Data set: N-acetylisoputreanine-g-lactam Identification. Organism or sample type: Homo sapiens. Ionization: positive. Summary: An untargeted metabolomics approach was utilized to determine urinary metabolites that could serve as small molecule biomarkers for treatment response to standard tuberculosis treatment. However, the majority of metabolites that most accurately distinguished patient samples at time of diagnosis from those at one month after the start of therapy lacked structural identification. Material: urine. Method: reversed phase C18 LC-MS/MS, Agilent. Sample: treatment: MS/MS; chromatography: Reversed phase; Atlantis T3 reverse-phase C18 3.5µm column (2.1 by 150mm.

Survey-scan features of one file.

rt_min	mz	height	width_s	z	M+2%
8.80	145.085	1.6e3	7	-	-
8.81	111.055	1.5e3	13	-	-
8.82	143.059	2.3e3	7	-	-
8.83	158.977	1.9e3	29	-	-
8.83	73.065	1.6e3	37	-	-
8.83	61.226	1.5e3	9	-	-
8.84	102.105	2.4e3	15	-	-
8.85	207.113	1.7e3	37	-	-
8.85	181.072	1.6e3	21	-	-
8.86	139.052	1.9e3	43	-	-
8.86	96.046	1.4e3	33	-	-
8.89	117.070	1.7e3	5	-	-
8.89	87.046	1.4e3	134	-	-
8.89	146.976	1.4e3	66	-	-
8.90	145.054	2.8e3	17	-	-
8.90	152.093	1.8e3	11	-	-
8.91	144.097	2.0e3	4	-	-
8.93	129.098	1.5e3	5	-	-
8.94	146.083	1.9e3	41	-	-
8.94	138.062	1.8e3	15	-	-
8.95	97.044	1.4e3	5	-	-
8.96	210.969	2.9e3	3	-	-
8.98	130.090	2.4e3	16	-	-
9.00	102.107	2.3e3	17	-	-
9.00	107.025	2.0e3	23	-	-
9.00	61.231	1.4e3	6	-	-
9.02	110.030	2.0e3	9	-	-
9.04	144.100	2.1e3	8	-	-
9.06	160.095	1.4e3	7	-	-
9.07	189.053	1.6e3	8	-	-
9.07	131.983	1.3e3	11	-	-
9.08	116.108	2.2e3	42	-	-
9.08	201.161	2.2e3	36	-	-
9.10	152.097	1.7e3	5	-	-
9.10	158.974	1.6e3	31	-	-
9.10	133.105	1.5e3	19	-	-
9.11	166.054	1.7e3	8	-	-
9.12	105.039	2.0e3	27	-	-
9.14	105.043	1.6e3	15	-	-
9.15	143.060	2.5e3	13	-	-
